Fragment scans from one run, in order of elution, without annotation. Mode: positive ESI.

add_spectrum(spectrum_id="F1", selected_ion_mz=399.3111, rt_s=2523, mz_array=[399.3065, 397.3005, 355.1914, 293.9419, 287.2003, 178.1147, 173.1292, 163.1597, 162.0947, 117.0720], intensity_array=[100.00, 48.27, 51.70, 50.54, 48.27, 45.96, 50.54, 50.54, 55.16, 48.27])

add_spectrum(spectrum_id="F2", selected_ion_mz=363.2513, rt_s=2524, mz_array=[363.2506, 361.2726, 361.2202, 360.2911, 348.2775, 337.8551, 322.2790, 226.9513, 192.8712, 119.0835], intensity_array=[100.00, 14.61, 13.96, 16.24, 16.24, 17.53, 12.99, 23.38, 15.26, 17.21])

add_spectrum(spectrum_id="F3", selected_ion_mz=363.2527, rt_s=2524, mz_array=[363.2523, 360.3361, 346.2060, 345.3112, 305.1603, 258.8392, 226.9465, 158.9602, 135.1102, 124.1198], intensity_array=[100.00, 22.83, 22.28, 33.15, 23.36, 23.36, 50.54, 25.54, 22.28, 20.65])

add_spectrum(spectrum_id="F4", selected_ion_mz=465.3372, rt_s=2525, mz_array=[465.3348, 463.3314, 463.2617, 449.1958, 421.3629, 377.3130, 287.0754, 171.1750, 155.1431, 137.0563], intensity_array=[100.00, 30.83, 26.37, 23.88, 23.88, 24.88, 23.39, 24.38, 28.37, 23.88])

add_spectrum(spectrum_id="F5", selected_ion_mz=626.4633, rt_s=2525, mz_array=[624.4794, 623.4648, 623.4513, 622.1291, 611.4327, 610.4266, 562.5127, 380.7545, 263.1469, 77.0039], intensity_array=[90.01, 64.45, 100.00, 83.35, 95.60, 91.14, 80.02, 72.23, 64.45, 65.58])

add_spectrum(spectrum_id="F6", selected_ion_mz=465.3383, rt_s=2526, mz_array=[465.3315, 463.2917, 462.8296, 450.3468, 445.3453, 436.2678, 353.2561, 280.1837, 214.1176, 183.2138], intensity_array=[100.00, 34.55, 26.17, 27.22, 22.51, 25.12, 40.31, 30.88, 25.12, 23.03])

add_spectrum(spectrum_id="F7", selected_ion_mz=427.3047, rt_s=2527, mz_array=[427.3033, 425.2000, 424.8023, 331.2535, 327.2271, 228.0230, 226.9548, 179.1110, 178.0986, 109.1075], intensity_array=[100.00, 29.32, 30.00, 45.34, 30.00, 29.32, 31.32, 40.67, 32.67, 34.01])

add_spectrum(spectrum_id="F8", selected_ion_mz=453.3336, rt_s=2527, mz_array=[453.3300, 451.3163, 451.2149, 450.8322, 365.0505, 350.3061, 188.0222, 187.0257, 142.9519, 124.9351], intensity_array=[100.00, 84.67, 68.46, 54.05, 44.14, 44.14, 47.75, 42.33, 36.94, 57.67])

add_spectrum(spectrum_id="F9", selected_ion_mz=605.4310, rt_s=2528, mz_array=[603.4858, 603.4048, 602.5634, 602.4878, 559.2401, 325.2352, 325.2143, 305.8623, 182.0878, 164.9167], intensity_array=[34.81, 100.00, 19.49, 30.64, 15.32, 16.15, 21.17, 16.43, 15.04, 15.60])

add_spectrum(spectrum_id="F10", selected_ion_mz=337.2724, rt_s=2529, mz_array=[337.2744, 335.2552, 321.3086, 303.3011, 274.1458, 272.1084, 268.2680, 257.9219, 237.2486, 97.0955], intensity_array=[100.00, 88.13, 9.92, 10.66, 10.89, 9.20, 11.62, 8.96, 9.20, 8.96])

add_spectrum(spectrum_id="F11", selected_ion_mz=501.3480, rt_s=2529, mz_array=[501.3448, 499.3551, 499.3444, 499.2564, 459.2905, 445.3858, 431.2737, 285.1247, 187.9951, 165.1007], intensity_array=[100.00, 44.90, 86.38, 40.14, 34.69, 42.85, 38.09, 38.77, 35.38, 38.09])

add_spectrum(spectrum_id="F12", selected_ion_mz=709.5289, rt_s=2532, mz_array=[709.5241, 707.9621, 707.5106, 707.4603, 707.4266, 706.8024, 706.4590, 705.5658, 705.4815, 640.0004], intensity_array=[100.00, 15.56, 15.36, 14.71, 15.78, 12.79, 13.43, 15.36, 14.50, 13.00])

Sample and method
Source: Mus musculus
Mass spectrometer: maXis
Run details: material: feces
Study: Autism MIA mouse model 20140808
